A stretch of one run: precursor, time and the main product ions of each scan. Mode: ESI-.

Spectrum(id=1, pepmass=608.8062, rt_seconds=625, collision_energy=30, mzs=np.array([572.8835, 590.7790]), intensities=np.array([999, 507]))

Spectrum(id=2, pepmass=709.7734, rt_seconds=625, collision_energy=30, mzs=np.array([655.8394]), intensities=np.array([999]))

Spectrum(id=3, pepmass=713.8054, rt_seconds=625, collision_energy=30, mzs=np.array([695.8348, 695.8459, 695.8940]), intensities=np.array([999, 400, 400]))

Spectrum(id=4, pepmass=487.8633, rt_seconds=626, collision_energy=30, mzs=np.array([384.8717, 469.8593, 340.8593, 469.8817, 469.8058, 451.8466, 425.8404, 384.8882, 146.9664, 265.1404, 407.9197, 402.8481, 266.1479, 469.9093, 61.9895, 426.0171, 317.9070, 198.9563, 469.9488, 317.8945]), intensities=np.array([999, 662, 573, 473, 420, 412, 400, 371, 329, 316, 313, 311, 253, 252, 183, 160, 138, 109, 84, 69]))

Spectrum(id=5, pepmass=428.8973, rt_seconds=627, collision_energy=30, mzs=np.array([59.0135, 61.9893, 410.9214, 258.9302, 366.8528, 366.9200, 258.9121]), intensities=np.array([999, 755, 663, 658, 313, 313, 132]))

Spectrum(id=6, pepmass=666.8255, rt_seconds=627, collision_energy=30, mzs=np.array([630.8242, 547.8181, 648.8288, 630.8644, 648.8055, 612.8117, 586.8002]), intensities=np.array([999, 437, 204, 201, 136, 66, 65]))

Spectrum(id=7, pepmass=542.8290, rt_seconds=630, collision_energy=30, mzs=np.array([421.8700, 488.8482, 506.8280, 466.8731, 462.7790, 265.1480, 480.8131, 506.8003, 524.8553, 146.9658, 274.8715, 395.8756, 524.8225, 524.7943, 506.9462, 466.8431, 462.8252, 446.8948, 439.8505, 423.8693, 423.8533, 318.8831]), intensities=np.array([999, 638, 606, 599, 544, 389, 337, 285, 252, 237, 182, 175, 170, 151, 149, 142, 142, 139, 138, 136, 124, 118]))

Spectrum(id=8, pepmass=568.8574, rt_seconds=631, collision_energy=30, mzs=np.array([465.8737, 532.8276, 550.8293, 421.8717, 447.8726, 146.9654, 449.8616, 449.8809, 446.9153, 447.8472, 432.7904, 427.8882, 465.8277, 449.9345, 431.9457, 465.9111, 532.9053, 447.8892]), intensities=np.array([999, 131, 120, 105, 96, 94, 84, 72, 60, 48, 47, 47, 37, 36, 35, 29, 26, 24]))

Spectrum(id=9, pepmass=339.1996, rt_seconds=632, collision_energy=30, mzs=np.array([339.1964, 61.9882, 260.9205, 59.0129, 276.8828, 320.8890, 219.0735, 280.9043, 320.8972, 60.9967, 320.8814, 96.9657]), intensities=np.array([999, 732, 455, 452, 307, 296, 172, 98, 70, 61, 52, 38]))

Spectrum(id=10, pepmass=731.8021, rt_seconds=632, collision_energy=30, mzs=np.array([677.8467, 146.9683, 628.7935, 713.7708, 612.8265, 695.7692, 525.8379, 695.6933, 466.8703]), intensities=np.array([999, 837, 770, 615, 570, 405, 352, 202, 166]))

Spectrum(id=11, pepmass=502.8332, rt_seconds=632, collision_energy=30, mzs=np.array([466.8619, 466.8271, 422.8547, 146.9642, 448.8645, 484.7924, 466.9173, 440.7773, 422.8781, 484.8153, 383.1188, 484.8493, 440.7988, 404.8759, 400.8714, 352.8497, 121.9432, 61.9883, 231.9351, 204.9261, 440.8354, 440.8590]), intensities=np.array([999, 651, 280, 275, 226, 222, 218, 126, 118, 117, 110, 99, 94, 90, 90, 87, 79, 66, 51, 48, 47, 47]))

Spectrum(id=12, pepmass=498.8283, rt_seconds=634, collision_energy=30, mzs=np.array([248.9775, 422.8539, 462.8084, 418.8190, 462.8731, 444.8453, 436.8129, 395.8860, 116.9275, 146.9649, 378.8570, 362.8623, 362.9077, 318.8744, 194.9049, 418.7893, 480.8317, 480.8748, 61.9902, 444.7971, 142.9295]), intensities=np.array([999, 766, 761, 357, 342, 332, 309, 298, 275, 173, 146, 114, 114, 107, 99, 92, 66, 66, 56, 32, 25]))

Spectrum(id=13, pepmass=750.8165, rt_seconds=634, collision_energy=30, mzs=np.array([629.8027, 732.7856, 303.2323, 714.7623, 647.8511, 629.8348, 651.8139, 631.8399, 732.7255, 647.7868, 732.8224, 651.7884, 714.8159, 647.7378, 544.8571, 464.3129, 714.7878, 146.9665, 696.7297, 259.2512]), intensities=np.array([999, 648, 610, 576, 549, 488, 367, 301, 259, 244, 195, 168, 128, 122, 112, 103, 88, 80, 63, 39]))

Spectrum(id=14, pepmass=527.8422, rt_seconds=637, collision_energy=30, mzs=np.array([146.9682, 424.8747, 424.8572, 491.8643, 491.9095, 509.8977, 424.8251, 509.8147, 509.8654, 408.9036, 403.8484, 364.8700, 491.8466, 447.8947, 448.1136, 153.1731, 149.8601, 152.9421, 378.8912, 61.9889, 151.9018, 150.0792]), intensities=np.array([999, 980, 849, 656, 484, 477, 436, 318, 318, 285, 283, 269, 258, 239, 239, 174, 172, 165, 165, 141, 139, 138]))

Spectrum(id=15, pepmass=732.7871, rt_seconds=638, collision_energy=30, mzs=np.array([629.8166, 714.7673, 526.8386, 696.8327, 633.8028, 613.8080, 562.8254, 696.8049, 548.8262, 652.7835, 597.8268, 146.9638, 714.8629, 629.7553, 611.8262]), intensities=np.array([999, 482, 322, 211, 202, 199, 190, 159, 141, 102, 98, 97, 54, 50, 50]))

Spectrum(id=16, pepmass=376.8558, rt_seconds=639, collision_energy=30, mzs=np.array([340.8654, 274.8804, 59.0138, 358.8723, 358.8546, 265.1486, 116.9288, 318.8774, 61.9883, 314.8714, 220.1446, 281.2439, 146.9649, 60.9926, 248.9727, 43.0004, 257.9276, 332.8614, 194.9116, 296.8593, 292.8908, 219.0742]), intensities=np.array([999, 133, 110, 84, 68, 63, 62, 56, 51, 49, 49, 42, 41, 40, 38, 30, 27, 26, 25, 25, 24, 21]))

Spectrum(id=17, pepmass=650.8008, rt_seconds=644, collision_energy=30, mzs=np.array([547.8237, 614.8683, 632.7870, 614.8007, 531.8803, 529.8237, 614.7678, 632.8187, 146.9662, 552.8655, 61.9893]), intensities=np.array([999, 968, 961, 746, 600, 449, 403, 307, 217, 153, 96]))

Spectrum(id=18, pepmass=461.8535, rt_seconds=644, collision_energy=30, mzs=np.array([318.8896, 362.8954, 146.9657, 340.8622, 336.9024, 443.8413, 61.9884, 319.9007, 443.8666, 376.8489, 282.9800, 378.8593, 425.8310, 194.9137, 425.8675, 274.8817, 443.8019, 381.8794, 376.8585, 372.0656, 358.8912, 248.9750]), intensities=np.array([999, 858, 230, 225, 196, 114, 105, 97, 89, 76, 66, 61, 61, 55, 55, 52, 50, 46, 46, 45, 45, 37]))

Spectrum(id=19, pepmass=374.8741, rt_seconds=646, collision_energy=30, mzs=np.array([59.0147, 61.9889, 146.9633, 258.9200, 356.8335, 289.8180, 60.9938, 194.9047, 78.9208, 99.9277]), intensities=np.array([999, 436, 406, 246, 173, 104, 77, 64, 61, 46]))

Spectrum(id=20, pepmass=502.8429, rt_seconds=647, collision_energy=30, mzs=np.array([146.9652, 466.8195, 466.8504, 484.8020, 466.8739, 61.9909, 121.9458, 422.8551, 466.9016, 404.8550, 484.7819, 440.8065, 231.9445, 378.7840, 343.8944, 440.7848, 399.8293, 119.9454, 116.9266, 484.8384, 448.8840, 422.8764]), intensities=np.array([999, 413, 368, 334, 247, 220, 215, 173, 162, 151, 132, 122, 91, 87, 83, 63, 60, 49, 49, 45, 32, 31]))

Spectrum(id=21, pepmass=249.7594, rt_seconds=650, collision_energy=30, mzs=np.array([249.9804]), intensities=np.array([999]))

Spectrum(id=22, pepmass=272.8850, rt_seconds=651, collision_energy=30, mzs=np.array([116.9296, 188.9399, 236.8979, 224.8947, 176.9080, 192.9069, 254.8713, 221.2672, 154.9548, 158.9010, 228.1535, 226.8434, 225.9473, 225.7994, 223.7586, 188.9673, 218.8886, 99.9279, 61.9911, 82.9772, 218.8814, 269.1093]), intensities=np.array([999, 615, 165, 95, 93, 73, 67, 57, 56, 44, 42, 42, 42, 32, 31, 29, 29, 28, 28, 26, 25, 23]))

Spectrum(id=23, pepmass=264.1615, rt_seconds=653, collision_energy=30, mzs=np.array([264.1580, 61.9892, 178.0466, 126.0575, 225.0285, 223.1746, 157.9561, 222.9363, 222.7729, 179.0584, 83.0470, 163.0701, 227.0068, 180.0267, 178.0664, 76.9685, 226.1678, 144.0616, 59.0183, 226.0696, 225.2580, 59.0134]), intensities=np.array([999, 597, 572, 433, 286, 285, 240, 228, 228, 223, 208, 195, 172, 153, 153, 134, 115, 92, 70, 57, 57, 55]))

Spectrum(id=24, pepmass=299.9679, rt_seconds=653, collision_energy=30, mzs=np.array([61.9889, 215.9156, 224.0274, 281.9602, 159.9809, 283.9978, 281.9194, 282.9854, 281.8997, 116.9260, 248.9812, 281.9477, 228.0486, 42.0044, 162.0420, 99.9251, 180.9475, 219.9399, 216.9099, 43.0008]), intensities=np.array([999, 869, 682, 600, 561, 540, 414, 331, 320, 266, 233, 228, 223, 208, 188, 148, 133, 73, 73, 65]))

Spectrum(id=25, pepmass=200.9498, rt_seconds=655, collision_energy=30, mzs=np.array([116.9288, 138.9048, 61.9890, 42.9983, 98.9563, 115.9209, 85.0320, 78.9166, 138.9505, 116.9512, 59.0126, 57.0341, 127.1113, 79.9572]), intensities=np.array([999, 539, 354, 201, 183, 132, 113, 113, 100, 91, 65, 64, 48, 38]))

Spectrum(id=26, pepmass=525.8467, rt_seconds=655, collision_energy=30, mzs=np.array([422.8591, 376.8937]), intensities=np.array([999, 53]))

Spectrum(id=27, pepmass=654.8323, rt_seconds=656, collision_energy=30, mzs=np.array([466.8655, 551.8611, 146.9656]), intensities=np.array([999, 244, 210]))

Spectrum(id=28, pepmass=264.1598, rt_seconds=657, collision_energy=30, mzs=np.array([178.0526, 61.9896, 179.0593, 180.0376, 157.9517, 138.0537, 59.0137, 119.0196, 164.0347, 41.9987, 144.0620, 138.9422, 136.0183, 121.0413, 116.9330, 79.9566, 66.0120, 59.0212, 146.0297, 139.9406, 136.9980, 126.0550]), intensities=np.array([999, 552, 322, 266, 173, 162, 152, 150, 132, 125, 98, 81, 80, 76, 74, 62, 56, 53, 42, 41, 40, 39]))

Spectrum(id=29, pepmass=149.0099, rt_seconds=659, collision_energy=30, mzs=np.array([61.9866, 121.0336, 63.9940, 92.0259, 78.9197, 59.0164, 65.9987, 74.9906, 66.0097]), intensities=np.array([999, 735, 561, 416, 297, 257, 244, 116, 109]))

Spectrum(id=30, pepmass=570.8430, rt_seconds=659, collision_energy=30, mzs=np.array([467.8759, 467.8538, 508.9269, 146.9622]), intensities=np.array([999, 764, 490, 362]))

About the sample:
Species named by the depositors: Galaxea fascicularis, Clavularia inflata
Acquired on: ABI Sciex 6600 TripleTOF
Treatment: heat stress (33 °C)
Method: HILIC, negative mode
Material: whole coral holobiont
Time: 72 h
This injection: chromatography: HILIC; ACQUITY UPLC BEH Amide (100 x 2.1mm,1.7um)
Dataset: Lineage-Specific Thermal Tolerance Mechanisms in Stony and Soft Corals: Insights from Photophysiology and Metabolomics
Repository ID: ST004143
